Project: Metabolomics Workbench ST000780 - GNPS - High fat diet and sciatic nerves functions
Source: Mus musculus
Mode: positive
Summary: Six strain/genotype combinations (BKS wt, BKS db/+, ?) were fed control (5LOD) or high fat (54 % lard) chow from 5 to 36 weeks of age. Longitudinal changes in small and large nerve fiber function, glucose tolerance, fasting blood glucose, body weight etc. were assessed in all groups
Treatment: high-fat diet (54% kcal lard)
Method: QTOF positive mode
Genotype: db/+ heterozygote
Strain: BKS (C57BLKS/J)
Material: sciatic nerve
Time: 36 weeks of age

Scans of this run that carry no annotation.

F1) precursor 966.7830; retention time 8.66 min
'184.070': 4 / '280.265': 29 / '282.279': 60 / '308.293': 46 / '310.311': 4 / '561.521': 20 / '587.541': 31 / '589.551': 9 / '698.504': 5 / '700.528': 11 / '726.533': 4 / '772.618': 6 / '844.669': 3 / '966.780': 100

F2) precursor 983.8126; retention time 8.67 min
'280.263': 16 / '282.279': 44 / '308.294': 31 / '561.522': 17 / '587.538': 26 / '589.556': 9 / '698.512': 4 / '700.529': 9 / '789.615': 14 / '966.784': 100 / '983.810': 13

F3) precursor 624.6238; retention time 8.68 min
'266.282': 5 / '284.294': 11 / '337.274': 20 / '339.291': 12 / '340.357': 6 / '588.602': 4 / '589.555': 40 / '606.616': 86 / '607.562': 22 / '624.626': 100

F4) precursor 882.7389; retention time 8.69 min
'184.074': 35 / '320.332': 6 / '684.665': 29 / '702.670': 31 / '720.682': 6 / '823.553': 18 / '864.723': 100 / '867.662': 4 / '870.693': 6 / '871.693': 10 / '872.691': 5

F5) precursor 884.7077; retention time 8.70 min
'184.074': 3 / '339.289': 25 / '423.381': 32 / '451.412': 3 / '687.625': 61 / '705.636': 21 / '824.579': 8 / '866.734': 8 / '884.705': 100

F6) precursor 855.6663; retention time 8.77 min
'184.073': 18 / '683.591': 7 / '714.645': 22 / '807.588': 13 / '844.675': 100 / '845.679': 7 / '855.670': 56

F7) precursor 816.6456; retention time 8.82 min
'184.073': 41 / '185.076': 6 / '675.625': 100

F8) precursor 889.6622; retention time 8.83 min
'184.073': 3 / '502.330': 2 / '504.347': 2 / '574.492': 4 / '590.454': 2 / '600.505': 2 / '704.660': 11 / '831.666': 22 / '844.677': 2 / '845.673': 2 / '854.728': 10 / '870.700': 2 / '872.738': 6 / '889.665': 100

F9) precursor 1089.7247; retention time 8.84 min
'184.073': 6 / '894.691': 13 / '895.694': 100 / '1089.724': 30

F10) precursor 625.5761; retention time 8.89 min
'339.289': 10 / '340.292': 11 / '341.305': 25 / '607.563': 100

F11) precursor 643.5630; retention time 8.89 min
'267.267': 4 / '341.303': 51 / '342.307': 53 / '606.620': 6 / '607.563': 19 / '608.563': 100 / '609.602': 8 / '609.972': 7 / '610.182': 12 / '610.373': 11 / '610.559': 8 / '626.576': 7

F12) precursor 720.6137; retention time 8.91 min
'184.072': 4 / '263.234': 2 / '421.329': 37 / '423.345': 32 / '601.516': 45 / '605.549': 10 / '647.557': 5 / '703.594': 6 / '720.608': 100

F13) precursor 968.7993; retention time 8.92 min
'184.073': 12 / '282.280': 89 / '310.311': 17 / '327.078': 12 / '561.523': 9 / '589.552': 48 / '687.646': 4 / '700.533': 7 / '774.630': 12 / '858.674': 10 / '870.688': 37 / '908.643': 10 / '910.704': 7 / '968.794': 100

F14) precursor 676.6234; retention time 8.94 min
'264.267': 10 / '292.299': 11 / '297.257': 8 / '315.268': 17 / '389.304': 45 / '391.321': 9 / '640.639': 5 / '641.582': 34 / '658.647': 52 / '659.593': 100 / '676.630': 37

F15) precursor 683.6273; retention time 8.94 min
'59.063': 55 / '383.314': 34 / '384.318': 44 / '409.332': 45 / '410.333': 70 / '577.514': 13 / '578.520': 100

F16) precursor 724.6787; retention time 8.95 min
'83.086': 2 / '100.112': 39 / '323.225': 6 / '324.227': 5 / '664.520': 8 / '724.677': 100

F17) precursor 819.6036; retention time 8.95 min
'116.967': 5 / '184.073': 37 / '185.076': 8 / '195.035': 100 / '761.582': 15

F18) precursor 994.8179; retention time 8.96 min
'307.306': 4 / '308.294': 90 / '310.310': 20 / '587.539': 14 / '589.553': 47 / '726.541': 10 / '994.814': 100

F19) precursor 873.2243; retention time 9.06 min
'125.001': 8 / '184.074': 100 / '185.076': 7 / '869.908': 6

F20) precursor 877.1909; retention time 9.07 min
'184.073': 100 / '185.077': 28 / '186.077': 26 / '187.081': 8 / '590.450': 6 / '711.631': 8 / '821.590': 7 / '836.621': 6 / '858.696': 53 / '859.696': 39 / '872.709': 69 / '873.708': 69 / '874.705': 8 / '877.188': 27

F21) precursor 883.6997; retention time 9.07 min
'184.074': 13 / '711.623': 8 / '835.615': 14 / '872.707': 100 / '873.711': 8 / '883.699': 15

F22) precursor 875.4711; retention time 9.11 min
'184.074': 100 / '185.077': 36 / '186.078': 21 / '690.645': 12 / '872.907': 7

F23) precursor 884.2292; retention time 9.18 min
'184.074': 22 / '711.624': 10 / '712.628': 7 / '835.617': 15 / '836.618': 13 / '872.709': 100 / '873.711': 92

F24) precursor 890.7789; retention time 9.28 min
'573.488': 41 / '575.501': 32 / '577.516': 7 / '591.498': 5 / '599.503': 17 / '601.517': 43 / '603.531': 10 / '837.731': 6 / '855.741': 100 / '873.747': 14 / '890.776': 70

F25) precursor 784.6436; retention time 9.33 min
'184.073': 11 / '264.267': 11 / '321.211': 5 / '337.240': 5 / '395.351': 3 / '504.343': 9 / '586.589': 5 / '590.451': 25 / '604.599': 16 / '622.612': 4 / '696.585': 6 / '702.609': 3 / '766.651': 35 / '784.643': 100

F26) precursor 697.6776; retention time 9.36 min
'339.290': 25 / '340.293': 23 / '397.367': 23 / '398.371': 31 / '662.615': 100 / '680.625': 7

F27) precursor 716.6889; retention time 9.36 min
'59.063': 25 / '184.070': 3 / '293.288': 6 / '339.291': 25 / '340.293': 6 / '356.974': 3 / '378.279': 15 / '397.366': 7 / '398.376': 10 / '462.305': 5 / '575.505': 17 / '601.508': 7 / '662.611': 17 / '716.693': 100

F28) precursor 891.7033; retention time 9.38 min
'504.343': 30 / '574.491': 26 / '578.520': 24 / '590.455': 29 / '591.492': 15 / '592.499': 22 / '604.534': 24 / '618.513': 21 / '689.639': 17 / '707.499': 17 / '856.744': 100 / '872.715': 19 / '873.714': 15 / '874.752': 17

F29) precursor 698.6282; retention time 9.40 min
'339.289': 11 / '340.292': 15 / '341.303': 64 / '397.366': 9 / '398.370': 20 / '399.373': 14 / '425.361': 5 / '426.400': 7 / '427.402': 6 / '579.530': 4 / '663.619': 100 / '681.619': 13

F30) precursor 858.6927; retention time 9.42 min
'184.074': 15 / '717.672': 71 / '858.690': 100

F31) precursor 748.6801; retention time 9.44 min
'184.073': 5 / '337.274': 8 / '339.289': 28 / '426.397': 7 / '427.407': 6 / '449.397': 33 / '451.415': 14 / '607.560': 5 / '713.638': 84 / '731.652': 23 / '748.678': 100

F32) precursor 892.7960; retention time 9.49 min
'573.486': 7 / '575.502': 100 / '577.517': 48 / '593.506': 7 / '601.518': 63 / '603.534': 63 / '619.527': 5 / '833.599': 6 / '839.744': 5 / '857.757': 86 / '875.769': 25 / '892.788': 78

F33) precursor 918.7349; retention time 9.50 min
'601.518': 100 / '603.533': 43 / '619.525': 6 / '860.703': 5 / '865.761': 6 / '883.774': 91 / '901.782': 15

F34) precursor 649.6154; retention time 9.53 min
'95.087': 1 / '252.265': 2 / '264.275': 3 / '309.315': 1 / '340.364': 6 / '397.328': 1 / '529.504': 2 / '631.640': 11 / '631.665': 8 / '632.616': 1 / '649.609': 100

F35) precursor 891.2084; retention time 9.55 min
'184.073': 32 / '575.503': 39 / '577.520': 18 / '591.495': 74 / '593.512': 20 / '603.536': 17 / '617.513': 61 / '618.518': 9 / '619.531': 31 / '872.709': 77 / '873.715': 68 / '886.720': 100 / '887.726': 62 / '891.201': 33

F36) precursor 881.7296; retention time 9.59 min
'59.063': 7 / '184.073': 4 / '578.521': 1 / '698.610': 1 / '822.611': 2 / '867.661': 1 / '868.671': 1 / '872.706': 22 / '873.708': 21 / '881.727': 100

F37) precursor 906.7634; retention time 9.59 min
'59.062': 7 / '575.500': 8 / '577.517': 44 / '589.516': 63 / '591.529': 16 / '601.518': 12 / '603.532': 39 / '607.494': 18 / '615.529': 45 / '633.507': 21 / '853.754': 8 / '871.769': 100 / '889.697': 6 / '889.778': 15

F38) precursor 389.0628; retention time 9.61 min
'116.968': 29 / '134.980': 4 / '195.037': 100 / '371.056': 18 / '389.067': 6

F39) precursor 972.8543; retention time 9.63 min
'100.113': 3 / '184.073': 5 / '467.367': 5 / '483.362': 4 / '789.671': 4 / '872.708': 12 / '873.713': 75 / '972.845': 100

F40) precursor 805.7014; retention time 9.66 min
'59.063': 12 / '184.075': 1 / '321.209': 3 / '377.233': 1 / '407.323': 2 / '505.421': 1 / '577.516': 1 / '578.519': 3 / '603.530': 1 / '604.527': 1 / '690.644': 13 / '745.600': 9 / '803.131': 1 / '805.700': 100

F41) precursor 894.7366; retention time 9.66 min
'465.359': 7 / '467.372': 8 / '549.487': 19 / '575.503': 12 / '577.517': 100 / '598.489': 6 / '603.534': 53 / '605.547': 7 / '689.643': 14 / '711.624': 49 / '749.644': 9 / '835.614': 83 / '859.767': 25 / '877.780': 19

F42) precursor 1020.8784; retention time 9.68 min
'264.269': 8 / '558.560': 7 / '576.570': 16 / '1002.864': 100 / '1020.874': 33

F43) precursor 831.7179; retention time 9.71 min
'59.063': 11 / '184.073': 4 / '339.287': 1 / '340.299': 1 / '394.403': 2 / '395.406': 2 / '491.414': 1 / '575.501': 1 / '604.541': 1 / '689.643': 2 / '690.643': 17 / '813.706': 1 / '814.678': 1 / '831.708': 100

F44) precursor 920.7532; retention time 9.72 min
'465.354': 6 / '467.371': 5 / '491.371': 6 / '493.384': 6 / '575.502': 21 / '601.516': 11 / '603.533': 86 / '605.545': 6 / '757.629': 6 / '764.632': 6 / '775.660': 13 / '885.789': 24 / '903.795': 10 / '920.751': 100

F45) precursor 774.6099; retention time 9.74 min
'184.073': 15 / '269.228': 2 / '287.236': 5 / '339.289': 2 / '361.274': 5 / '389.302': 2 / '425.402': 2 / '453.428': 37 / '633.584': 4 / '659.585': 3 / '659.608': 2 / '739.659': 9 / '757.671': 16 / '774.609': 100

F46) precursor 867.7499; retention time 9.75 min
'568.444': 6 / '569.453': 25 / '570.458': 49 / '571.467': 4 / '572.474': 9 / '594.511': 7 / '598.488': 6 / '599.501': 45 / '600.504': 100 / '601.520': 6 / '602.519': 15 / '850.696': 37

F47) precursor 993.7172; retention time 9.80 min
'116.969': 6 / '195.036': 100 / '993.709': 84

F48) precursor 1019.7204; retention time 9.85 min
'116.970': 6 / '195.037': 100 / '1019.720': 72

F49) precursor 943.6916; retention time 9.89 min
'116.969': 4 / '195.035': 82 / '601.516': 7 / '603.548': 5 / '619.526': 6 / '621.497': 5 / '643.403': 4 / '644.520': 5 / '798.609': 5 / '844.657': 5 / '861.676': 6 / '926.765': 8 / '926.793': 5 / '943.688': 100

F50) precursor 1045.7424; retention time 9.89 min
'116.968': 6 / '195.036': 100 / '1045.733': 52

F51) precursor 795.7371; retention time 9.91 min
'495.431': 71 / '496.441': 75 / '497.447': 77 / '498.450': 51 / '520.445': 44 / '521.448': 96 / '522.453': 100 / '523.463': 80 / '524.467': 58 / '548.474': 37 / '549.478': 73 / '550.483': 80 / '577.509': 81 / '578.516': 97

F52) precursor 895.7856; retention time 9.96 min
'261.222': 6 / '573.485': 7 / '574.489': 12 / '595.470': 8 / '596.475': 15 / '597.486': 56 / '598.490': 100 / '599.503': 44 / '600.505': 80 / '601.517': 5 / '602.521': 9 / '624.504': 5 / '860.718': 9 / '878.728': 82

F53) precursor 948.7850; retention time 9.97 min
'465.392': 3 / '491.373': 7 / '493.388': 25 / '503.408': 12 / '505.423': 6 / '507.364': 5 / '509.382': 4 / '601.518': 12 / '603.532': 26 / '763.664': 6 / '785.660': 6 / '792.669': 6 / '803.697': 12 / '948.781': 100

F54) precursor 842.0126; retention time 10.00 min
'184.074': 100 / '569.452': 5 / '573.476': 7 / '575.503': 22 / '577.515': 12 / '601.515': 6 / '603.535': 4 / '629.995': 4 / '823.637': 5 / '823.702': 16 / '824.766': 5 / '825.707': 6 / '842.022': 12

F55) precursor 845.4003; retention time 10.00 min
'545.456': 22 / '546.459': 23 / '547.469': 93 / '548.472': 68 / '550.491': 14 / '572.475': 16 / '573.484': 100 / '574.487': 76 / '575.501': 15 / '576.505': 17 / '599.502': 43 / '600.505': 47 / '602.520': 19 / '828.712': 46

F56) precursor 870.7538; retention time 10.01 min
'261.222': 6 / '263.238': 14 / '311.259': 7 / '337.274': 10 / '571.469': 32 / '573.483': 100 / '575.055': 8 / '575.497': 22 / '599.498': 94 / '601.511': 17 / '835.714': 16 / '853.720': 86 / '867.961': 8 / '870.745': 52

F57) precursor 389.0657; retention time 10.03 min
'116.969': 29 / '195.037': 100 / '371.055': 16 / '389.067': 4

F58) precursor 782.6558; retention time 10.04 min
'184.074': 3 / '252.268': 2 / '264.268': 17 / '282.278': 2 / '590.586': 4 / '599.505': 2 / '602.582': 29 / '604.596': 6 / '620.596': 9 / '723.502': 2 / '782.647': 100

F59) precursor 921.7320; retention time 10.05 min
'287.238': 8 / '337.273': 13 / '597.486': 11 / '599.500': 78 / '600.506': 100 / '601.518': 28 / '602.518': 43 / '606.552': 8 / '620.534': 15 / '622.492': 17 / '623.500': 36 / '624.506': 56 / '879.741': 8 / '904.745': 65

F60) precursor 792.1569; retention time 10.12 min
'184.071': 33 / '185.076': 33 / '186.082': 46 / '262.256': 32 / '264.271': 67 / '495.441': 76 / '521.476': 100 / '523.476': 56 / '606.548': 96 / '606.584': 24 / '607.562': 72 / '612.634': 48 / '614.604': 36 / '734.560': 53

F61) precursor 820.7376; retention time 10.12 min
'237.222': 6 / '265.253': 4 / '521.452': 73 / '523.469': 40 / '547.467': 78 / '549.482': 100 / '575.498': 76 / '577.515': 18 / '603.532': 35 / '803.709': 13 / '818.104': 5 / '820.731': 41

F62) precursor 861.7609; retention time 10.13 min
'59.063': 20 / '561.487': 4 / '562.491': 6 / '563.495': 11 / '564.498': 7 / '575.498': 5 / '576.498': 4 / '588.505': 3 / '589.510': 4 / '590.512': 4 / '601.512': 4 / '602.512': 4 / '844.735': 6 / '861.761': 100

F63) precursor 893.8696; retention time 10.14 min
'88.077': 12 / '573.472': 13 / '577.517': 12 / '578.530': 15 / '585.487': 23 / '587.499': 100 / '591.483': 12 / '599.500': 74 / '601.524': 14 / '605.533': 12 / '606.545': 8 / '828.621': 9 / '876.714': 12 / '876.775': 11

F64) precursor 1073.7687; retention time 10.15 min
'116.969': 4 / '195.036': 100 / '1073.762': 29

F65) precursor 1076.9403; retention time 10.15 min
'264.269': 8 / '614.621': 11 / '632.631': 22 / '1058.924': 100 / '1076.935': 27

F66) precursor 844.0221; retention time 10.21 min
'125.001': 6 / '184.074': 100 / '185.077': 5 / '547.460': 12 / '573.479': 8 / '825.695': 11

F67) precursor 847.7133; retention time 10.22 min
'263.237': 8 / '547.469': 47 / '548.473': 67 / '549.484': 69 / '550.486': 82 / '573.484': 69 / '574.487': 95 / '575.498': 78 / '576.501': 100 / '578.519': 13 / '601.517': 29 / '602.519': 58 / '604.534': 8 / '830.727': 39

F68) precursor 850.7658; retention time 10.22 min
'548.473': 4 / '549.481': 7 / '550.480': 13 / '551.491': 11 / '552.495': 10 / '553.498': 5 / '574.490': 7 / '575.495': 11 / '576.499': 19 / '577.505': 19 / '578.512': 15 / '579.517': 9 / '833.740': 4 / '850.764': 100

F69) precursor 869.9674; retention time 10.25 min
'184.073': 100 / '185.076': 12 / '535.467': 15 / '853.744': 26

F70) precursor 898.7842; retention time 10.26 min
'245.226': 5 / '263.236': 13 / '265.252': 6 / '337.273': 8 / '339.289': 9 / '599.497': 83 / '601.512': 100 / '602.916': 5 / '603.122': 8 / '603.525': 23 / '863.743': 15 / '881.749': 90 / '895.898': 8 / '898.775': 60

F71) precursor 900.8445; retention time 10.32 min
'184.074': 8 / '263.237': 7 / '264.241': 5 / '599.501': 41 / '600.503': 86 / '601.508': 100 / '602.518': 99 / '603.521': 99 / '604.537': 20 / '605.538': 21 / '865.752': 14 / '882.758': 5 / '883.759': 100 / '897.898': 8

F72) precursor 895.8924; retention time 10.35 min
'184.076': 14 / '265.255': 11 / '573.485': 17 / '587.502': 95 / '589.517': 95 / '599.499': 47 / '601.515': 100 / '603.531': 13 / '615.533': 24 / '712.616': 14 / '712.640': 12 / '836.595': 16 / '836.619': 18 / '869.755': 18

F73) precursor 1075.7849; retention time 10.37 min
'116.968': 5 / '195.036': 100 / '881.748': 6 / '1075.783': 100

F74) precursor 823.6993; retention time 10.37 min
'523.472': 27 / '524.475': 44 / '549.487': 66 / '550.489': 100 / '551.502': 25 / '552.506': 46 / '577.518': 27 / '578.521': 57

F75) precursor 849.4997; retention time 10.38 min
'265.254': 4 / '549.485': 86 / '550.488': 83 / '551.502': 31 / '552.505': 40 / '575.500': 100 / '576.503': 97 / '577.516': 73 / '578.519': 74 / '603.533': 21 / '604.537': 36 / '832.746': 12 / '847.047': 5

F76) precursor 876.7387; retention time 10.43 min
'575.502': 41 / '576.505': 92 / '577.508': 100 / '578.520': 70 / '579.523': 68 / '601.518': 26 / '602.521': 78 / '603.524': 87 / '604.538': 29 / '605.540': 34 / '841.749': 5 / '859.763': 31 / '873.976': 6

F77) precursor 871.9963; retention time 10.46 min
'184.074': 100 / '185.077': 7 / '574.488': 7

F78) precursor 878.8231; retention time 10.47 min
'575.494': 5 / '576.504': 28 / '577.509': 64 / '578.511': 100 / '579.519': 93 / '580.530': 55 / '581.531': 30 / '602.523': 14 / '603.522': 47 / '604.527': 72 / '605.532': 55 / '606.541': 16 / '607.546': 11 / '861.768': 21

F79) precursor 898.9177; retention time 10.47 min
'184.075': 6 / '577.519': 10 / '599.503': 65 / '601.517': 100 / '603.536': 11 / '625.517': 5 / '881.757': 35

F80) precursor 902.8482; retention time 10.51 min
'263.238': 4 / '265.253': 4 / '600.507': 12 / '601.516': 56 / '602.520': 96 / '603.524': 100 / '604.536': 69 / '605.539': 68 / '867.770': 8 / '885.779': 52 / '899.913': 5

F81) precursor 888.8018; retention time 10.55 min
'263.237': 5 / '265.252': 5 / '575.500': 27 / '577.515': 4 / '587.500': 13 / '589.513': 100 / '591.528': 67 / '601.513': 71 / '603.528': 70 / '615.531': 24 / '617.547': 12 / '871.769': 28 / '885.947': 5 / '888.792': 62

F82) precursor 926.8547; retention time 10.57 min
'289.253': 4 / '339.290': 5 / '577.517': 9 / '599.501': 35 / '601.517': 49 / '603.531': 54 / '625.515': 7 / '627.532': 100 / '629.548': 83 / '631.563': 9 / '653.548': 8 / '891.775': 8 / '909.787': 61

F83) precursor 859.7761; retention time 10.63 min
'184.072': 10 / '551.500': 6 / '552.508': 12 / '561.522': 5 / '562.528': 7 / '577.517': 62 / '578.520': 18 / '600.519': 3 / '603.532': 28 / '859.773': 100

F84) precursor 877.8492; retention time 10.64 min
'265.253': 6 / '575.502': 15 / '576.505': 26 / '577.514': 78 / '578.517': 100 / '579.532': 10 / '580.533': 16 / '603.530': 62 / '604.534': 87 / '605.551': 5 / '606.549': 11 / '860.774': 15 / '874.988': 6

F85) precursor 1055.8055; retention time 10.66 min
'116.968': 5 / '195.036': 97 / '196.039': 21 / '1055.806': 100

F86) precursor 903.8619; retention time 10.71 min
'265.252': 7 / '339.289': 5 / '576.504': 4 / '601.514': 36 / '602.517': 50 / '603.528': 82 / '604.531': 100 / '605.549': 35 / '606.146': 7 / '606.546': 39 / '630.550': 6 / '868.777': 5 / '886.787': 36 / '900.918': 7

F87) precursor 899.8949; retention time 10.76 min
'184.072': 9 / '599.502': 31 / '600.503': 77 / '601.516': 57 / '602.519': 100 / '603.533': 10 / '604.537': 6 / '617.545': 8 / '882.753': 46

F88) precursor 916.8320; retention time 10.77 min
'265.253': 5 / '589.517': 12 / '601.516': 38 / '603.529': 74 / '615.533': 13 / '617.544': 100 / '619.561': 41 / '629.548': 8 / '631.564': 9 / '899.801': 21 / '913.887': 4 / '916.823': 67

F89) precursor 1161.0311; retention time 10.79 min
'612.602': 6 / '630.615': 14 / '1143.020': 100 / '1161.030': 57

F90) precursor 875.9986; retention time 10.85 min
'184.073': 8 / '575.500': 46 / '576.503': 100 / '577.514': 26 / '578.521': 55 / '601.518': 24 / '602.521': 65 / '603.531': 15 / '604.535': 23 / '690.646': 10 / '858.760': 12

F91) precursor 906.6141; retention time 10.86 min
'577.516': 4 / '578.522': 8 / '579.524': 7 / '603.532': 34 / '604.535': 74 / '605.540': 86 / '606.549': 100 / '607.553': 79 / '632.568': 8 / '633.570': 8 / '889.809': 10
